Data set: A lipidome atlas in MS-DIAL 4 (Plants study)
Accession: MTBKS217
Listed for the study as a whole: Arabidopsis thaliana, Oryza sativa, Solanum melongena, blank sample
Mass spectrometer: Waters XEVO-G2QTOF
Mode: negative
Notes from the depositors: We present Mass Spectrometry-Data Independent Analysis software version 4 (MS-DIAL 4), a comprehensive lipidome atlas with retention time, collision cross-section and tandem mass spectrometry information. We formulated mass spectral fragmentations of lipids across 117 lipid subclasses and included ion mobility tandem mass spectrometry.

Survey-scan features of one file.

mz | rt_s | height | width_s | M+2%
1039.582 | 257 | 5.5e2 | 6 | -
1014.647 | 257 | 4.1e2 | 5 | -
855.591 | 258 | 3.8e2 | 7 | -
880.544 | 260 | 4.5e2 | 7 | -
1002.650 | 260 | 6.1e2 | 13 | -
124.051 | 261 | 4.8e2 | 37 | -
867.574 | 261 | 4.7e2 | 10 | -
467.447 | 261 | 4.0e2 | 3 | -
693.454 | 262 | 4.4e2 | 13 | -
134.036 | 262 | 3.7e2 | 29 | -
245.950 | 262 | 3.2e2 | 19 | -
932.667 | 263 | 3.7e2 | 8 | -
106.043 | 263 | 3.4e2 | 11 | -
231.930 | 263 | 2.9e2 | 8 | -
873.577 | 264 | 3.9e2 | 7 | -
127.051 | 264 | 2.9e2 | 32 | -
918.563 | 264 | 5.1e2 | 4 | -
136.055 | 264 | 2.5e2 | 7 | -
144.923 | 265 | 3.4e2 | 7 | -
916.561 | 267 | 3.6e2 | 8 | -
821.567 | 267 | 3.2e2 | 4 | -
957.528 | 270 | 6.6e2 | 6 | -
1017.542 | 270 | 6.0e2 | 7 | -
134.895 | 270 | 5.0e2 | 6 | -
983.503 | 271 | 7.1e2 | 9 | 40
748.587 | 271 | 6.7e2 | 6 | -
995.511 | 271 | 6.6e2 | 8 | -
197.807 | 271 | 4.2e2 | 10 | -
945.474 | 271 | 2.9e2 | 11 | -
975.520 | 272 | 5.5e2 | 8 | -
1013.544 | 272 | 4.6e2 | 9 | -
1009.520 | 272 | 3.0e2 | 12 | -
977.510 | 272 | 2.6e2 | 6 | -
255.820 | 272 | 2.5e2 | 10 | -
859.617 | 274 | 4.7e2 | 7 | -
1011.548 | 276 | 6.5e2 | 8 | -
940.551 | 276 | 5.6e2 | 8 | -
137.008 | 276 | 3.3e2 | 12 | -
150.068 | 276 | 2.8e2 | 10 | -
776.568 | 278 | 4.1e2 | 5 | -
812.536 | 278 | 3.2e2 | 3 | -
811.524 | 278 | 2.6e2 | 4 | -
898.593 | 279 | 4.4e2 | 4 | -
955.501 | 279 | 3.9e2 | 2 | -
485.285 | 279 | 3.0e2 | 2 | -
148.052 | 279 | 2.5e2 | 11 | -
960.603 | 279 | 6.4e2 | 5 | -
803.551 | 279 | 5.6e2 | 2 | -
659.492 | 279 | 3.9e2 | 7 | -
837.604 | 280 | 6.5e2 | 3 | -
838.592 | 280 | 5.5e2 | 6 | -
821.573 | 280 | 3.4e2 | 4 | -
219.847 | 280 | 3.7e2 | 3 | -
841.543 | 280 | 3.6e2 | 3 | -
136.052 | 280 | 3.5e2 | 18 | -
1012.666 | 280 | 2.9e2 | 5 | -
120.057 | 280 | 2.5e2 | 2 | -
868.584 | 281 | 4.6e2 | 2 | -
976.684 | 281 | 3.2e2 | 5 | -
870.546 | 281 | 3.1e2 | 2 | -
1003.651 | 281 | 6.5e2 | 2 | -
1023.695 | 281 | 4.4e2 | 3 | -
829.560 | 281 | 3.7e2 | 5 | -
160.978 | 281 | 2.7e2 | 3 | -
833.597 | 281 | 6.8e2 | 2 | -
955.601 | 281 | 4.5e2 | 4 | -
965.499 | 281 | 2.7e2 | 3 | -
840.617 | 281 | 6.7e2 | 2 | -
969.531 | 281 | 4.4e2 | 4 | -
839.602 | 281 | 3.4e2 | 4 | -
195.814 | 281 | 3.2e2 | 3 | -
930.598 | 282 | 5.3e2 | 2 | -
696.461 | 282 | 5.1e2 | 5 | -
715.528 | 282 | 4.5e2 | 3 | -
144.923 | 282 | 3.9e2 | 8 | -
1004.652 | 282 | 3.3e2 | 2 | -
820.569 | 282 | 6.6e2 | 1 | -
933.499 | 282 | 5.0e2 | 5 | -
873.501 | 282 | 3.1e2 | 2 | -
134.035 | 282 | 2.9e2 | 6 | -
693.445 | 282 | 7.2e2 | 10 | -
156.983 | 282 | 3.3e2 | 4 | -
730.538 | 282 | 2.8e2 | 3 | -
116.931 | 282 | 2.5e2 | 4 | -
848.597 | 282 | 2.5e2 | 2 | -
841.584 | 282 | 5.4e2 | 3 | -
231.931 | 282 | 4.7e2 | 4 | -
255.823 | 282 | 3.6e2 | 8 | -
1490.889 | 282 | 2.8e2 | 5 | -
798.598 | 283 | 3.7e2 | 3 | -
858.616 | 284 | 4.7e2 | 3 | -
993.672 | 284 | 4.2e2 | 3 | -
691.438 | 284 | 3.5e2 | 4 | -
770.595 | 284 | 3.5e2 | 3 | -
124.053 | 284 | 3.4e2 | 3 | -
134.040 | 284 | 3.4e2 | 3 | -
195.810 | 284 | 3.0e2 | 11 | -
842.582 | 284 | 4.3e2 | 3 | -
696.480 | 285 | 4.8e2 | 3 | -
795.579 | 285 | 3.8e2 | 4 | -
931.608 | 285 | 3.7e2 | 6 | -
1105.624 | 285 | 3.5e2 | 2 | -
694.460 | 285 | 3.5e2 | 15 | -
670.461 | 285 | 3.3e2 | 6 | -
150.069 | 285 | 3.2e2 | 6 | -
106.041 | 285 | 4.3e2 | 14 | -
1008.654 | 285 | 3.8e2 | 5 | -
834.616 | 285 | 2.7e2 | 4 | -
930.590 | 285 | 6.0e2 | 4 | -
672.467 | 285 | 4.2e2 | 6 | -
200.857 | 285 | 2.6e2 | 3 | -
1043.614 | 286 | 5.5e2 | 4 | -
971.506 | 286 | 4.0e2 | 3 | -
989.549 | 286 | 3.9e2 | 5 | -
808.586 | 286 | 3.7e2 | 3 | -
982.630 | 286 | 3.2e2 | 4 | -
1019.501 | 286 | 3.2e2 | 7 | -
156.979 | 286 | 2.8e2 | 3 | -
687.546 | 286 | 5.8e2 | 4 | -
1020.500 | 286 | 4.0e2 | 5 | -
961.690 | 286 | 2.8e2 | 4 | -
670.564 | 287 | 5.3e2 | 5 | -
774.596 | 287 | 5.2e2 | 5 | -
991.521 | 287 | 4.4e2 | 5 | -
880.596 | 287 | 3.3e2 | 2 | -
896.614 | 287 | 4.6e2 | 3 | -
782.604 | 287 | 3.8e2 | 2 | -
142.879 | 287 | 3.1e2 | 3 | -
960.684 | 288 | 4.4e2 | 2 | -
156.985 | 288 | 2.8e2 | 2 | -
825.606 | 288 | 2.6e2 | 2 | -
741.539 | 289 | 5.0e2 | 3 | -
669.445 | 289 | 4.8e2 | 7 | -
439.416 | 289 | 4.4e2 | 2 | -
320.721 | 289 | 2.5e2 | 6 | -
144.882 | 289 | 4.7e2 | 3 | -
995.524 | 289 | 3.6e2 | 2 | -
123.056 | 289 | 2.9e2 | 19 | -
231.933 | 289 | 2.7e2 | 7 | -
941.564 | 289 | 3.6e2 | 7 | -
903.647 | 290 | 6.2e2 | 6 | -
972.635 | 290 | 5.7e2 | 5 | -
635.486 | 290 | 4.2e2 | 5 | -
867.618 | 290 | 3.4e2 | 6 | -
955.543 | 290 | 3.1e2 | 7 | -
902.660 | 292 | 7.0e2 | 6 | -
932.575 | 292 | 5.9e2 | 7 | -
880.659 | 292 | 3.9e2 | 6 | -
992.489 | 292 | 3.5e2 | 5 | -
969.509 | 293 | 5.6e2 | 8 | -
245.950 | 293 | 2.9e2 | 6 | -
1017.668 | 294 | 6.3e2 | 7 | -
914.587 | 294 | 3.2e2 | 10 | -
744.554 | 295 | 7.2e2 | 5 | -
669.453 | 295 | 6.7e2 | 5 | -
651.481 | 295 | 3.4e2 | 6 | -
816.580 | 296 | 4.2e2 | 3 | -
786.551 | 297 | 7.1e2 | 3 | -
876.529 | 297 | 4.7e2 | 4 | -
199.807 | 297 | 3.1e2 | 4 | -
829.587 | 297 | 3.0e2 | 6 | -
322.716 | 297 | 2.5e2 | 4 | -
1111.499 | 297 | 2.5e2 | 13 | -
828.572 | 297 | 6.6e2 | 8 | -
874.586 | 297 | 6.5e2 | 4 | -
672.581 | 297 | 5.2e2 | 6 | -
662.544 | 297 | 4.2e2 | 4 | -
142.880 | 297 | 4.0e2 | 4 | -
1050.508 | 297 | 3.4e2 | 4 | -
195.815 | 297 | 2.6e2 | 4 | -
450.348 | 298 | 6.7e2 | 3 | -
197.808 | 298 | 6.3e2 | 3 | -
1166.781 | 298 | 5.7e2 | 3 | -
969.532 | 298 | 5.6e2 | 8 | -
451.349 | 298 | 3.5e2 | 3 | -
134.035 | 298 | 2.7e2 | 15 | -
896.562 | 298 | 2.5e2 | 1 | -
987.485 | 298 | 4.7e2 | 4 | -
699.489 | 298 | 3.0e2 | 2 | -
1112.486 | 299 | 4.0e2 | 8 | -
652.552 | 299 | 6.5e2 | 4 | -
986.496 | 299 | 3.4e2 | 4 | -
1011.517 | 299 | 2.8e2 | 5 | -
800.534 | 299 | 2.6e2 | 3 | -
381.374 | 299 | 3.7e2 | 3 | -
493.469 | 299 | 3.1e2 | 5 | -
973.543 | 299 | 2.9e2 | 4 | -
873.644 | 299 | 2.7e2 | 5 | -
951.517 | 300 | 6.5e2 | 7 | -
159.973 | 300 | 5.4e2 | 6 | -
976.484 | 300 | 4.9e2 | 6 | -
127.055 | 300 | 4.2e2 | 5 | -
858.621 | 301 | 5.4e2 | 8 | -
485.283 | 301 | 5.0e2 | 4 | -
836.618 | 301 | 4.0e2 | 5 | -
884.625 | 301 | 2.8e2 | 6 | -
125.035 | 301 | 2.5e2 | 6 | -
852.637 | 302 | 7.1e2 | 5 | -
914.565 | 302 | 5.5e2 | 6 | -
898.558 | 302 | 4.2e2 | 4 | -
